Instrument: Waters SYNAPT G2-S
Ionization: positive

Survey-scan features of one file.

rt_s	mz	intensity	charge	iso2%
451	272.043	8.0e2	-	-
451	128.106	7.9e2	-	-
451	644.182	7.7e2	1	-
451	267.682	7.1e2	-	-
451	110.096	5.2e2	-	-
452	267.651	1.2e3	-	-
452	267.405	8.3e2	3	-
452	267.698	7.4e2	-	-
452	267.467	7.1e2	-	-
452	267.518	6.2e2	-	-
452	611.186	4.7e2	-	-
452	205.134	4.6e2	-	-
452	267.556	4.5e2	-	-
454	442.096	1.2e3	-	-
454	159.076	7.5e2	-	-
454	260.124	6.8e2	-	-
454	812.442	6.5e2	-	-
454	303.165	5.0e2	-	-
455	343.123	1.7e3	-	-
455	160.075	1.2e3	-	-
455	336.107	1.1e3	1	-
455	340.160	6.8e2	-	-
455	685.240	6.0e2	1	-
455	177.102	5.5e2	-	-
456	707.220	1.8e3	1	13
456	327.155	1.7e3	-	-
456	256.092	5.5e2	-	-
457	296.160	2.0e3	1	-
457	185.056	1.4e3	-	-
457	304.150	1.3e3	-	-
457	276.118	1.1e3	-	-
457	168.029	1.0e3	-	-
457	610.183	1.0e3	-	-
457	174.076	7.9e2	-	-
457	128.071	7.0e2	-	-
457	723.192	5.5e2	-	-
457	240.134	5.5e2	-	-
457	269.115	5.1e2	-	-
457	362.366	4.8e2	-	-
457	297.072	4.4e2	-	-
458	124.087	1.7e3	-	-
458	208.027	1.2e3	-	-
458	190.017	9.0e2	-	-
458	383.202	7.8e2	-	-
458	256.118	7.7e2	-	-
458	138.974	7.0e2	-	-
458	379.149	6.9e2	-	-
458	258.098	5.1e2	-	-
459	262.103	1.7e3	1	-
459	264.121	8.4e2	-	-
459	259.095	5.7e2	-	-
459	265.086	5.4e2	-	-
459	238.107	4.6e2	-	-
459	232.118	4.6e2	-	-
459	386.164	4.5e2	-	-
460	357.165	2.5e3	1	-
460	644.180	1.3e3	-	-
460	213.123	1.2e3	-	-
460	301.139	9.4e2	-	-
460	204.087	6.0e2	-	-
460	274.111	5.2e2	-	-
460	166.097	4.5e2	-	-
461	275.160	1.8e3	-	-
461	336.164	1.0e3	-	-
461	211.058	7.8e2	-	-
461	451.124	7.3e2	-	-
461	380.153	5.2e2	-	-
461	340.147	4.4e2	-	-
462	295.128	1.5e3	-	-
462	215.139	8.9e2	-	-
462	341.133	6.1e2	-	-
462	259.141	6.0e2	-	-
462	285.145	5.4e2	-	-
462	216.102	4.6e2	-	-
462	471.208	4.5e2	-	-
463	261.144	1.9e3	-	-
463	313.051	1.3e3	1	-
463	224.092	7.1e2	-	-
463	192.032	7.0e2	-	-
463	247.129	6.8e2	-	-
464	168.065	2.1e3	-	-
464	101.060	1.7e3	-	-
464	585.287	9.7e2	1	-
464	380.155	8.5e2	-	-
464	241.031	6.9e2	-	-
465	685.202	1.8e3	-	-
465	316.052	7.6e2	-	-
465	118.086	5.8e2	-	-
466	360.201	1.6e3	1	-
466	174.040	7.1e2	-	-
466	430.175	5.4e2	-	-
466	314.172	5.1e2	-	-
467	362.216	1.3e3	-	-
467	812.441	1.1e3	-	-
467	227.091	8.4e2	-	-
467	224.102	7.4e2	-	-
467	257.113	7.1e2	-	-
467	798.463	5.3e2	-	-
467	244.130	5.1e2	-	-
467	132.077	4.4e2	-	-
468	271.128	1.3e3	-	-
468	269.150	8.8e2	-	-
468	232.166	6.2e2	-	-
470	458.471	1.4e3	-	-
470	283.129	1.2e3	-	-
470	301.140	1.0e3	-	-
470	384.188	9.2e2	-	-
470	212.092	9.1e2	-	-
470	322.149	6.8e2	-	-
470	233.150	6.1e2	-	-
470	155.045	5.2e2	-	-
470	177.123	5.1e2	-	-
470	255.106	4.8e2	-	-
470	339.092	4.7e2	-	-
471	335.189	1.4e3	1	-
471	216.100	1.1e3	-	-
471	362.147	8.0e2	-	-
471	211.058	7.2e2	-	-
471	261.109	6.7e2	-	-
471	320.145	5.4e2	-	-
472	190.107	1.9e3	1	17
472	486.196	1.2e3	-	-
472	424.180	5.6e2	-	-
472	412.181	5.1e2	-	-
472	402.143	4.5e2	-	-
473	340.062	2.1e3	-	-
473	833.239	1.5e3	1	-
473	306.154	1.5e3	-	-
473	315.155	7.8e2	-	-
473	243.136	6.5e2	-	-
473	258.145	5.9e2	-	-
474	291.155	2.3e3	-	-
474	162.022	2.1e3	-	-
474	404.058	1.5e3	-	-
474	357.072	1.1e3	-	-
474	237.036	1.1e3	-	-
474	160.039	1.0e3	-	-
474	234.097	8.4e2	-	-
474	222.097	8.2e2	-	-
474	277.103	7.6e2	-	-
474	253.154	6.7e2	-	-
474	204.097	6.5e2	-	-
474	325.139	5.7e2	-	-
474	260.113	5.6e2	-	-
474	420.179	5.2e2	-	-
474	231.123	4.8e2	-	-
474	341.135	4.8e2	-	-
474	305.023	4.7e2	-	-
474	153.999	4.4e2	-	-
475	297.107	1.3e3	-	-
475	431.249	1.0e3	-	-
475	215.139	9.4e2	-	-
475	251.103	8.5e2	-	-
475	246.108	7.9e2	-	-
475	187.108	7.1e2	-	-
475	233.113	6.4e2	-	-
475	132.044	5.7e2	-	-
475	423.196	5.6e2	-	-
475	338.170	4.6e2	-	-
475	279.133	4.4e2	-	-
476	356.181	2.3e3	1	-
476	259.092	2.1e3	-	-
476	204.123	1.4e3	-	-
476	317.095	8.3e2	-	-
476	260.149	7.4e2	-	-
476	305.133	6.2e2	-	-
476	365.143	6.0e2	-	-
476	366.064	5.7e2	-	-
476	424.185	5.6e2	-	-
476	451.253	5.4e2	-	-
476	381.116	5.2e2	-	-
476	306.080	5.1e2	-	-
476	180.086	4.9e2	-	-
476	346.161	4.7e2	-	-
476	257.113	4.6e2	-	-
476	659.228	4.5e2	-	-
477	361.087	2.2e3	-	-
477	290.134	1.3e3	-	-
477	333.168	1.1e3	-	-
477	256.094	1.1e3	-	-
477	300.154	1.0e3	-	-
477	242.014	8.9e2	-	-
477	252.020	8.6e2	-	-
477	304.138	8.6e2	-	-
477	313.141	6.2e2	-	-
477	244.048	5.9e2	-	-
477	312.116	5.7e2	-	-
477	459.475	5.5e2	-	-
477	273.108	5.1e2	-	-
477	211.107	4.7e2	-	-
477	210.076	4.6e2	-	-
477	232.128	4.4e2	-	-
478	238.069	2.3e3	-	-
478	271.129	2.3e3	-	-
478	276.144	2.0e3	-	-
478	170.081	1.7e3	-	-
478	184.097	1.6e3	-	-
478	198.076	7.9e2	-	-
478	127.087	6.2e2	-	-
478	207.065	6.2e2	-	-
478	141.055	5.6e2	-	-
478	272.125	5.1e2	-	-
478	180.065	5.0e2	-	-
478	208.169	5.0e2	-	-
478	383.194	4.9e2	-	-
478	501.120	4.7e2	-	-
478	194.081	4.4e2	-	-
479	311.121	2.0e3	-	-
479	268.079	1.6e3	-	-
479	289.138	1.4e3	-	-
479	486.502	1.0e3	-	-
479	834.245	7.9e2	-	-
479	242.065	7.7e2	-	-
479	303.164	7.6e2	-	-
479	152.107	6.4e2	-	-
479	517.093	6.2e2	-	-
479	346.185	6.2e2	-	-
479	268.299	5.8e2	-	-
479	250.117	5.7e2	-	-
479	317.061	5.1e2	-	-
479	323.159	4.9e2	-	-
479	200.092	4.9e2	-	-
479	761.212	4.9e2	-	-
479	269.135	4.6e2	-	-
479	638.301	4.5e2	-	-
480	288.144	2.5e3	-	-
480	230.102	2.3e3	-	-
480	496.166	2.1e3	1	-
480	213.075	1.4e3	-	-
480	284.052	9.3e2	-	-
480	227.102	8.6e2	-	-
480	393.101	6.4e2	-	-
480	321.081	6.1e2	-	-
481	168.102	1.5e3	-	-
481	188.034	8.1e2	-	-
481	231.086	6.2e2	-	-
481	186.076	6.1e2	-	-
481	810.372	4.4e2	-	-
482	144.065	1.8e3	-	-
482	404.058	1.8e3	-	-
482	344.134	1.8e3	-	-
482	142.050	1.7e3	-	-
482	420.031	1.5e3	-	-
482	178.050	1.5e3	-	-
482	440.213	1.4e3	1	-
482	151.075	1.3e3	-	-
482	302.134	1.3e3	-	-
482	160.040	1.1e3	-	-
482	334.338	1.0e3	-	-
482	598.282	9.1e2	1	-
482	541.260	9.1e2	-	-
482	310.175	8.9e2	-	-
482	240.085	7.3e2	-	-
482	201.066	6.8e2	-	-
482	279.094	6.1e2	-	-
482	194.045	6.1e2	-	-
482	216.087	6.0e2	-	-
482	385.146	5.9e2	-	-
482	155.070	4.4e2	-	-
483	211.071	2.1e3	-	-
483	290.087	2.1e3	-	-
483	511.250	2.0e3	1	-
483	155.081	1.9e3	-	-
483	212.103	1.6e3	-	-
483	226.069	1.5e3	-	-
483	425.239	1.2e3	-	-
483	348.090	7.6e2	-	-
483	401.120	7.6e2	-	-
483	515.537	6.2e2	-	-
483	487.157	5.8e2	-	-
483	364.062	5.8e2	-	-
483	124.039	5.6e2	-	-
483	167.034	5.1e2	-	-
483	184.060	5.0e2	-	-
484	170.092	1.6e3	-	-
484	312.155	1.4e3	-	-
484	265.085	9.1e2	-	-
484	299.109	8.0e2	-	-
484	308.098	6.7e2	-	-
484	109.076	6.4e2	-	-
484	448.193	5.7e2	-	-
484	197.140	5.5e2	-	-
484	301.151	5.5e2	-	-
484	318.168	5.0e2	-	-
484	347.156	5.0e2	-	-
484	224.102	4.8e2	-	-
486	176.092	1.8e3	-	-
486	231.069	1.6e3	-	-
486	317.171	1.3e3	-	-
486	384.151	7.3e2	-	-
486	342.122	6.3e2	-	-
486	107.049	6.2e2	-	-
486	140.070	5.8e2	-	-
486	408.180	5.7e2	-	-
486	148.061	5.2e2	-	-
486	320.168	5.2e2	-	-
487	116.070	1.4e3	-	-
487	248.095	9.3e2	-	-
487	270.101	9.3e2	-	-
487	330.118	5.7e2	-	-
487	226.121	5.1e2	-	-
487	153.054	4.7e2	-	-
488	238.038	1.1e3	-	-
488	312.105	9.6e2	-	-
488	126.022	9.5e2	-	-
488	267.036	8.8e2	-	-
489	121.065	2.4e3	-	-
489	213.087	1.6e3	-	-
489	271.060	1.2e3	-	-
489	274.059	9.8e2	-	-
489	793.442	7.7e2	2	-
489	786.359	6.9e2	1	-
489	288.082	5.8e2	-	-
489	623.123	5.2e2	-	-
489	472.106	5.2e2	-	-
489	192.032	5.2e2	-	-
489	122.069	4.6e2	-	-
490	255.083	7.6e2	-	-
490	286.038	6.3e2	-	-
490	204.135	5.2e2	-	-
490	724.336	5.2e2	-	-
490	102.055	4.9e2	-	-
490	297.095	4.4e2	-	-
491	527.154	6.0e2	-	-
491	176.074	5.4e2	-	-
491	210.038	5.3e2	-	-
492	611.184	6.0e2	-	-
492	258.109	5.8e2	-	-
492	762.217	4.5e2	-	-
493	126.055	2.1e3	-	-
493	542.256	9.9e2	-	-
493	455.116	9.5e2	-	-
493	195.043	9.1e2	-	-
493	171.076	8.5e2	-	-
493	211.144	5.7e2	-	-
494	360.128	2.0e3	1	-
494	196.060	1.9e3	-	-
494	342.118	1.2e3	-	-
494	315.083	8.8e2	-	-
494	323.127	8.6e2	-	-
494	164.070	4.9e2	-	-
494	347.155	4.6e2	-	-
494	275.160	4.5e2	-	-
495	317.170	1.6e3	-	-
495	162.112	1.4e3	-	-
495	284.331	9.9e2	-	-
495	244.165	6.6e2	-	-
495	195.077	5.5e2	-	-
495	180.102	5.5e2	-	-
495	292.102	4.8e2	-	-
496	319.161	1.6e3	-	-
496	303.055	8.1e2	-	-
496	320.166	7.2e2	-	-
497	204.032	1.7e3	-	-
497	340.009	1.1e3	1	-
497	324.036	1.0e3	-	-
497	447.091	9.8e2	-	-
497	198.037	7.1e2	-	-
497	603.098	6.5e2	-	-
497	132.077	5.9e2	-	-
497	178.016	4.8e2	-	-
498	110.071	1.3e3	-	-
498	258.097	1.2e3	-	-
498	410.165	1.2e3	1	-
498	342.202	6.2e2	1	-
498	164.082	6.2e2	-	-
499	210.087	2.2e3	-	-
499	199.060	2.0e3	-	-
499	351.176	1.6e3	-	-
499	217.070	1.3e3	-	-
499	156.077	1.3e3	-	-
499	129.066	8.1e2	-	-
499	181.108	6.8e2	-	-
499	275.135	6.1e2	-	-
499	387.225	5.6e2	-	-
499	197.081	5.3e2	-	-
499	103.039	4.4e2	-	-
500	179.070	1.6e3	-	-
500	111.055	6.7e2	-	-
500	115.039	4.9e2	-	-
502	432.116	1.8e3	-	-
502	323.127	1.5e3	1	-
502	450.126	1.5e3	1	-
502	252.053	1.4e3	-	-
502	166.086	1.1e3	-	-
502	439.140	9.1e2	1	-
502	488.082	8.0e2	-	-
502	328.186	7.1e2	-	-
502	233.112	7.0e2	-	-
502	793.446	6.8e2	-	-
502	272.112	5.5e2	-	-
502	281.111	5.4e2	-	-
503	304.152	1.0e3	-	-
503	315.129	8.6e2	-	-
503	439.143	6.4e2	1	-
503	166.087	6.2e2	-	-
503	310.138	5.2e2	-	-
504	311.124	1.2e3	1	-
504	334.337	1.0e3	-	-
504	154.086	6.1e2	-	-
